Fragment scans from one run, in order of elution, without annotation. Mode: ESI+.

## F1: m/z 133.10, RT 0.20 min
> 133.1010 (71)
> 131.0856 (4)
> 115.0541 (6)
> 105.0702 (100)

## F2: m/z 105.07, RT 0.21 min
> 105.0701 (100)
> 103.0546 (14)

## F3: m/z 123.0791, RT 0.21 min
> 123.0800 (100)
> 108.0571 (6)
> 105.0699 (5)
> 105.0337 (50)

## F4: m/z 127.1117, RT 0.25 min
> 127.1116 (31)
> 109.1014 (100)
> 109.0651 (31)
> 109.0286 (3)

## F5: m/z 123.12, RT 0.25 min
> 123.1169 (100)
> 121.1017 (2)
> 108.0574 (2)
> 105.0449 (6)
> 105.0337 (24)

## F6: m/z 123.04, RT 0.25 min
> 108.0571 (9)
> 105.0338 (100)

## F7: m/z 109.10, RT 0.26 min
> 109.1014 (100)
> 107.0859 (5)
> 107.0496 (2)

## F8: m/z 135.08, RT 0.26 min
> 135.0803 (23)
> 119.0855 (8)
> 117.0699 (5)
> 109.0650 (3)
> 107.0858 (100)
> 107.0494 (21)
> 105.0702 (9)

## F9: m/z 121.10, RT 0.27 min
> 121.1013 (100)
> 119.0857 (5)
> 105.0701 (58)
> 105.0450 (4)
> 103.0546 (26)

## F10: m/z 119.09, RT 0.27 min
> 117.0699 (100)
> 104.0620 (18)
> 103.0545 (23)

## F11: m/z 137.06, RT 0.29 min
> 137.0596 (100)
> 119.0856 (6)
> 119.0490 (13)
> 109.1015 (25)
> 109.0649 (82)

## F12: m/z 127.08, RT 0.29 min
> 109.1014 (100)
> 109.0650 (32)
> 109.0287 (4)

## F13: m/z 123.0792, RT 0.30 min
> 123.0800 (100)
> 108.0573 (9)
> 105.0338 (67)

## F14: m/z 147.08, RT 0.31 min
> 147.0803 (100)
> 129.0698 (17)
> 119.0857 (39)
> 111.0442 (3)
> 105.0700 (22)
> 103.0545 (6)

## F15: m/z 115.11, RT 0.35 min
> 115.0946 (57)
> 115.0755 (100)
> 115.0495 (6)
> 115.0391 (20)

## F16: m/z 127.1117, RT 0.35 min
> 127.1115 (33)
> 109.1014 (100)
> 109.0649 (31)
> 109.0288 (6)

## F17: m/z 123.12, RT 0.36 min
> 123.1169 (100)
> 108.0575 (3)
> 105.0338 (33)

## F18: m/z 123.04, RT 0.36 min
> 112.9463 (5)
> 108.0572 (12)
> 105.0703 (8)
> 105.0339 (100)

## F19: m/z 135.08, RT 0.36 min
> 135.0803 (29)
> 119.0854 (10)
> 117.0702 (4)
> 109.0651 (4)
> 107.0858 (100)
> 107.0494 (17)
> 105.0701 (10)

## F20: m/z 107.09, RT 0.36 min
> 105.0701 (100)
> 105.0451 (17)
> 101.0754 (3)

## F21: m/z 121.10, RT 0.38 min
> 121.1012 (100)
> 119.0855 (9)
> 105.0700 (55)
> 105.0452 (4)
> 103.0546 (23)

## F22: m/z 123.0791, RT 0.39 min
> 123.0800 (100)
> 113.9019 (3)
> 108.0573 (7)
> 105.0337 (52)

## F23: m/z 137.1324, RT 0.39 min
> 137.1324 (100)
> 119.0859 (9)
> 119.0493 (17)
> 109.1012 (22)
> 109.0650 (73)

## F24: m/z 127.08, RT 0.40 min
> 109.1014 (100)
> 109.0650 (30)
> 109.0285 (8)

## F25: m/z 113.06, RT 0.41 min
> 113.0963 (58)
> 113.0599 (100)
> 113.0235 (13)

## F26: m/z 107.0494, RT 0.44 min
> 107.0494 (100)
> 105.0701 (62)
> 105.0451 (13)

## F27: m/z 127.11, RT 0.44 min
> 127.1117 (35)
> 109.1014 (100)
> 109.0650 (38)
> 109.0285 (4)

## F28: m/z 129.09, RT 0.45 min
> 129.0910 (63)
> 111.1168 (17)
> 111.0806 (100)
> 111.0443 (6)
> 101.0600 (21)

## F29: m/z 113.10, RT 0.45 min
> 113.0962 (79)
> 113.0599 (100)
> 113.0355 (3)
> 113.0233 (11)

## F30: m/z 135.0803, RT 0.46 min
> 135.0803 (25)
> 119.0857 (12)
> 117.0703 (4)
> 109.0651 (6)
> 107.0858 (100)
> 107.0494 (17)
> 105.0702 (10)

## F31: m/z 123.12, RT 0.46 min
> 123.1169 (100)
> 108.0572 (3)
> 105.0705 (2)
> 105.0338 (24)

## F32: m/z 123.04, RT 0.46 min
> 108.0574 (12)
> 105.0704 (6)
> 105.0339 (100)

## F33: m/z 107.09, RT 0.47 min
> 105.0701 (100)
> 105.0452 (20)

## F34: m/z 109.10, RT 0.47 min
> 109.1014 (100)
> 107.0862 (6)
> 107.0494 (5)

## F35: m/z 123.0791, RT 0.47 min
> 123.0799 (100)
> 121.1011 (4)
> 108.0572 (5)
> 105.0698 (4)
> 105.0337 (56)

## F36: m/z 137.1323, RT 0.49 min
> 137.1323 (100)
> 119.0494 (14)
> 109.1017 (19)
> 109.0651 (87)

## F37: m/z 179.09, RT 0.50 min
> 179.0919 (12)
> 161.0961 (4)
> 161.0827 (2)
> 137.0820 (100)
> 120.0557 (2)
> 105.0339 (7)

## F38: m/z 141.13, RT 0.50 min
> 141.1277 (33)
> 123.1170 (100)
> 123.0807 (34)
> 123.0444 (9)

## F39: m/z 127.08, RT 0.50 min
> 109.1014 (100)
> 109.0650 (24)
> 109.0287 (4)

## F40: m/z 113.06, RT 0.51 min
> 113.0963 (89)
> 113.0599 (100)
> 113.0235 (13)

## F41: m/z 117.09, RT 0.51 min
> 117.0913 (100)
> 115.0544 (79)

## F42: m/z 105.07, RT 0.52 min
> 105.0702 (100)
> 103.0545 (16)

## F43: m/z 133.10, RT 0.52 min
> 133.1010 (70)
> 131.0854 (4)
> 115.0541 (9)
> 105.0701 (100)
> 103.0544 (2)

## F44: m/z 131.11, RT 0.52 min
> 131.1065 (38)
> 103.0752 (91)
> 103.0545 (100)

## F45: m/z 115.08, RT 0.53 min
> 112.9667 (18)
> 109.9591 (100)
> 108.9586 (86)

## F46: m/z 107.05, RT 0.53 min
> 107.0494 (100)
> 105.0701 (41)
> 105.0448 (3)

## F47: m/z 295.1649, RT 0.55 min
> 295.1631 (3)
> 277.1174 (8)
> 249.1601 (4)
> 243.8895 (3)
> 231.1125 (39)
> 186.0915 (4)
> 182.0810 (30)
> 166.0861 (65)
> 165.0545 (18)
> 136.0756 (100)
> 132.1020 (2)
> 129.1021 (3)
> 121.0650 (3)
> 120.0809 (55)
> 119.0493 (5)
> 102.0554 (5)

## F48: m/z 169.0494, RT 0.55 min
> 169.0493 (80)
> 154.0258 (6)
> 151.1115 (9)
> 151.0753 (11)
> 151.0393 (4)
> 141.0545 (100)
> 133.0648 (7)
> 126.0312 (16)
> 125.0597 (10)
> 123.1169 (5)
> 123.0805 (15)
> 111.0443 (14)
> 111.0080 (6)
> 109.1013 (4)
> 109.0650 (12)
> 109.0286 (31)
> 107.0858 (22)
> 105.0701 (5)

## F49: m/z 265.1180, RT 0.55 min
> 166.0861 (6)
> 147.0762 (13)
> 136.0756 (17)
> 130.0498 (100)
> 129.0658 (12)
> 120.0809 (95)
> 103.0544 (3)
> 101.0713 (3)

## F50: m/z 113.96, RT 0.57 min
> 113.9638 (100)
> 108.9585 (4)

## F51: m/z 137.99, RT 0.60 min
> 137.9867 (66)
> 120.0446 (4)
> 116.9666 (3)
> 114.9710 (100)

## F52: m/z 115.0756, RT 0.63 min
> 115.1234 (2)
> 115.0947 (22)
> 115.0756 (100)
> 115.0393 (2)
> 114.9716 (20)

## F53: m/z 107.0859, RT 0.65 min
> 107.0858 (100)
> 105.0702 (54)
> 105.0452 (3)

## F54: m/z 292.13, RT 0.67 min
> 292.1271 (4)
> 246.1241 (8)
> 245.0922 (3)
> 208.0686 (2)
> 205.0969 (36)
> 188.0703 (100)
> 187.0859 (3)
> 159.0911 (4)
> 148.0472 (3)
> 147.0439 (2)
> 146.0600 (5)
> 140.0422 (13)
> 139.0388 (15)
> 132.0808 (9)
> 130.0650 (5)
> 124.0474 (6)
> 123.0440 (6)
> 115.0502 (9)

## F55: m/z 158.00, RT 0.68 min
> 158.0026 (4)
> 143.0728 (5)
> 125.0025 (100)
> 111.9685 (10)
> 106.9922 (88)

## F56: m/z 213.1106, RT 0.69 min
> 213.1097 (22)
> 195.1012 (9)
> 195.0128 (3)
> 185.0284 (16)
> 177.0906 (3)
> 171.0128 (5)
> 170.9756 (3)
> 167.1058 (3)
> 167.0695 (8)
> 158.9766 (9)
> 155.0699 (6)
> 153.0907 (8)
> 149.0960 (4)
> 142.9813 (8)
> 135.0804 (5)
> 128.9664 (4)
> 116.9663 (100)
> 107.0858 (3)

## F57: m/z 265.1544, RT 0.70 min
> 219.1489 (2)
> 166.0860 (4)
> 147.0762 (10)
> 136.0755 (15)
> 130.0498 (82)
> 129.0659 (10)
> 120.0809 (100)
> 118.0864 (3)
> 103.0544 (3)
> 101.0714 (2)

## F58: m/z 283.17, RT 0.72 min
> 265.1407 (61)
> 225.1109 (4)
> 177.1118 (13)
> 170.0424 (4)
> 133.0859 (100)
> 125.0596 (3)
> 110.0717 (3)
> 109.0652 (5)

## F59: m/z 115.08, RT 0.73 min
> 115.0948 (30)
> 115.0755 (100)
> 115.0545 (2)
> 114.9714 (29)

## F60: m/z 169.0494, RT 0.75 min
> 169.0494 (79)
> 154.0259 (6)
> 151.1115 (7)
> 151.0753 (8)
> 151.0391 (3)
> 141.0902 (2)
> 141.0545 (100)
> 126.0312 (19)
> 125.0597 (7)
> 123.1169 (5)
> 123.0805 (12)
> 111.0442 (14)
> 111.0077 (6)
> 109.1013 (4)
> 109.0650 (11)
> 109.0286 (32)
> 107.0858 (16)
> 105.0702 (2)

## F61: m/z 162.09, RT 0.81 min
> 162.0910 (35)
> 145.0651 (4)
> 138.9858 (100)
> 137.9866 (2)
> 117.0700 (3)
> 115.9702 (24)

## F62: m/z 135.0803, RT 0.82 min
> 135.0805 (63)
> 130.0090 (3)
> 119.0849 (3)
> 117.0700 (6)
> 107.0858 (100)
> 107.0493 (34)
> 105.1222 (2)
> 105.0702 (17)

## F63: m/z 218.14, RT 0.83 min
> 212.9535 (5)
> 194.9432 (100)
> 183.1013 (38)
> 176.9327 (8)
> 165.0907 (12)
> 155.1062 (6)
> 145.0841 (16)
> 144.0807 (4)
> 137.0961 (3)
> 135.0029 (3)
> 123.0801 (3)

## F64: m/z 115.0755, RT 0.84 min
> 115.0947 (29)
> 115.0754 (100)
> 115.0542 (3)
> 115.0389 (3)
> 114.9709 (38)

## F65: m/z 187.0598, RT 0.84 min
> 187.0600 (5)
> 169.0856 (6)
> 169.0494 (5)
> 163.9401 (6)
> 155.0336 (100)
> 151.0752 (12)
> 141.0908 (5)
> 141.0546 (18)
> 129.1020 (14)
> 128.9505 (4)
> 127.0753 (5)
> 127.0390 (39)
> 123.0805 (25)
> 109.1013 (4)
> 109.0648 (4)
> 109.0286 (6)
> 105.9348 (2)
> 105.0702 (4)

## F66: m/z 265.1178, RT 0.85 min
> 166.0860 (5)
> 147.0762 (12)
> 136.0755 (17)
> 130.0499 (100)
> 129.0658 (12)
> 120.0808 (4)
> 101.0712 (3)

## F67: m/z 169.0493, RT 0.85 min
> 169.0493 (78)
> 154.0259 (5)
> 151.1117 (4)
> 151.0752 (7)
> 151.0389 (3)
> 141.0544 (100)
> 126.0311 (17)
> 125.0598 (8)
> 123.1168 (4)
> 123.0804 (9)
> 111.0442 (15)
> 111.0077 (6)
> 109.1015 (3)
> 109.0650 (13)
> 109.0286 (31)
> 107.0858 (13)

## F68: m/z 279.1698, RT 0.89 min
> 279.1692 (4)
> 166.0859 (7)
> 149.0232 (79)
> 120.0808 (100)

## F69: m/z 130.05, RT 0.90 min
> 130.0498 (100)
> 125.0358 (3)
> 120.0237 (23)
> 116.0301 (3)
> 113.9637 (31)
> 112.0836 (4)
> 111.9685 (5)
> 107.0253 (3)
> 101.1134 (2)
> 100.9614 (3)

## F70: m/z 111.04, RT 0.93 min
> 104.1555 (100)

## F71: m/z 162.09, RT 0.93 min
> 162.0909 (37)
> 145.0645 (5)
> 138.9857 (100)
> 137.9865 (3)
> 117.0701 (3)
> 115.9701 (23)

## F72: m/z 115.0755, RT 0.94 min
> 115.0755 (100)
> 112.9662 (2)

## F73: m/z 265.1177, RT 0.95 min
> 166.0860 (3)
> 147.0761 (13)
> 136.0755 (16)
> 130.0498 (100)
> 129.0658 (12)
> 101.0712 (3)

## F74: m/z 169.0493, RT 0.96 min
> 169.0493 (83)
> 154.0259 (7)
> 151.1115 (5)
> 151.0750 (5)
> 151.0390 (8)
> 141.0905 (4)
> 141.0544 (100)
> 126.0311 (17)
> 125.0597 (22)
> 123.1171 (4)
> 123.0805 (9)
> 111.0443 (25)
> 111.0079 (6)
> 110.0363 (4)
> 109.1014 (4)
> 109.0649 (5)
> 109.0286 (29)
> 107.0857 (13)

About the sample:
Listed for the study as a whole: Homo sapiens, Felis catus
Mass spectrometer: qExactive
Preparation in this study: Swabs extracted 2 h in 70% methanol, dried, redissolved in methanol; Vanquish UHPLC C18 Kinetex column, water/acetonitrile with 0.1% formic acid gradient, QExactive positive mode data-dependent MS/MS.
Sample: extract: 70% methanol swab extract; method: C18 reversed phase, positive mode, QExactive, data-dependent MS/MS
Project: Fermentation Festival Samples GNPS
